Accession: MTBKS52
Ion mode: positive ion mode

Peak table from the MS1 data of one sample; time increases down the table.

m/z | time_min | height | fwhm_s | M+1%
143.959 | 1.37 | 2.1e1 | 4 | -
365.107 | 1.37 | 1.2e1 | 3 | -
486.023 | 1.37 | 9.1e0 | 4 | -
130.055 | 1.40 | 1.4e1 | 3 | -
145.019 | 1.40 | 9.1e0 | 5 | -
350.950 | 1.40 | 7.1e0 | 5 | -
175.041 | 1.40 | 4.9e0 | 5 | -
128.959 | 1.41 | 2.2e1 | 7 | -
104.059 | 1.42 | 2.8e1 | 5 | -
157.015 | 1.42 | 1.9e1 | 6 | -
191.023 | 1.43 | 1.5e1 | 3 | -
130.973 | 1.45 | 1.8e1 | 9 | -
465.993 | 1.45 | 1.2e1 | 3 | -
212.961 | 1.45 | 1.1e1 | 5 | -
182.957 | 1.45 | 5.1e0 | 4 | -
185.955 | 1.45 | 8.4e0 | 4 | -
281.980 | 1.46 | 4.1e0 | 6 | -
462.989 | 1.47 | 4.2e1 | 3 | -
143.036 | 1.47 | 4.2e1 | 6 | -
227.023 | 1.47 | 2.7e1 | 5 | -
143.042 | 1.48 | 3.6e1 | 5 | -
148.065 | 1.48 | 2.5e1 | 3 | -
447.960 | 1.48 | 1.3e1 | 4 | -
419.977 | 1.48 | 8.1e0 | 3 | -
230.995 | 1.49 | 3.3e1 | 4 | -
643.183 | 1.49 | 2.8e1 | 3 | -
451.994 | 1.49 | 1.6e1 | 3 | -
193.038 | 1.49 | 1.0e1 | 5 | -
440.004 | 1.50 | 4.2e1 | 5 | -
215.028 | 1.50 | 3.1e1 | 5 | -
201.961 | 1.50 | 3.0e1 | 5 | -
674.204 | 1.50 | 2.4e1 | 4 | -
291.961 | 1.50 | 1.7e1 | 4 | -
187.115 | 1.50 | 1.6e1 | 4 | -
215.023 | 1.51 | 3.4e1 | 4 | -
568.147 | 1.51 | 2.8e1 | 4 | -
289.997 | 1.51 | 1.5e1 | 4 | -
202.961 | 1.51 | 7.9e0 | 6 | -
335.956 | 1.51 | 3.5e1 | 4 | -
263.966 | 1.51 | 3.1e1 | 6 | -
382.020 | 1.52 | 5.7e0 | 2 | -
348.075 | 1.53 | 3.5e1 | 9 | -
277.044 | 1.53 | 1.0e1 | 4 | -
115.044 | 1.53 | 6.5e0 | 5 | -
102.057 | 1.53 | 5.8e0 | 5 | -
230.162 | 1.53 | 5.1e0 | 7 | -
126.967 | 1.53 | 5.1e0 | 4 | -
113.968 | 1.55 | 3.2e1 | 15 | -
241.159 | 1.55 | 4.1e0 | 4 | -
381.091 | 1.56 | 1.9e1 | 4 | -
116.072 | 1.58 | 1.1e1 | 6 | -
107.962 | 1.58 | 3.1e0 | 7 | -
118.076 | 1.59 | 2.7e1 | 3 | -
185.958 | 1.59 | 1.8e1 | 6 | -
104.111 | 1.59 | 1.5e1 | 3 | -
275.986 | 1.59 | 1.1e1 | 4 | -
114.976 | 1.60 | 1.0e1 | 10 | -
155.010 | 1.62 | 2.9e1 | 6 | 18
322.603 | 1.62 | 2.5e1 | 2 | -
271.024 | 1.62 | 7.1e0 | 5 | -
170.086 | 1.63 | 1.1e1 | 6 | -
129.017 | 1.66 | 6.8e0 | 5 | -
106.054 | 1.66 | 5.1e0 | 7 | -
643.173 | 1.68 | 2.6e1 | 7 | -
156.004 | 1.68 | 4.1e0 | 4 | -
118.947 | 1.69 | 9.1e0 | 8 | -
281.045 | 1.69 | 5.5e0 | 6 | -
111.976 | 1.69 | 4.1e0 | 5 | -
155.014 | 1.70 | 2.2e1 | 4 | -
385.097 | 1.70 | 1.5e1 | 8 | -
313.587 | 1.70 | 4.1e0 | 4 | -
143.044 | 1.73 | 8.2e0 | 5 | -
149.960 | 1.73 | 5.1e0 | 8 | -
128.956 | 1.74 | 2.1e1 | 7 | -
185.953 | 1.74 | 1.5e1 | 5 | -
142.961 | 1.74 | 8.1e0 | 7 | -
245.006 | 1.75 | 7.1e0 | 4 | -
186.966 | 1.76 | 1.5e1 | 6 | -
241.891 | 1.76 | 9.1e0 | 6 | -
130.971 | 1.77 | 2.8e1 | 7 | -
130.054 | 1.78 | 3.9e1 | 8 | -
159.033 | 1.78 | 4.1e0 | 2 | -
101.970 | 1.78 | 4.1e0 | 4 | -
117.943 | 1.79 | 1.0e1 | 5 | -
145.936 | 1.80 | 1.6e1 | 6 | -
348.071 | 1.80 | 1.5e1 | 5 | -
514.148 | 1.81 | 3.2e1 | 6 | -
385.090 | 1.81 | 2.1e1 | 3 | -
330.071 | 1.82 | 3.0e1 | 5 | -
130.976 | 1.83 | 1.6e1 | 4 | -
139.966 | 1.83 | 5.5e0 | 5 | -
161.055 | 1.84 | 5.1e0 | 2 | -
130.972 | 1.86 | 1.9e1 | 3 | -
189.042 | 1.86 | 5.1e0 | 4 | -
205.040 | 1.87 | 3.7e1 | 4 | -
123.049 | 1.88 | 4.3e1 | 3 | -
119.053 | 1.88 | 3.6e1 | 4 | -
229.165 | 1.88 | 2.8e1 | 7 | -
485.115 | 1.88 | 2.1e1 | 3 | -
524.214 | 1.88 | 1.4e1 | 3 | -
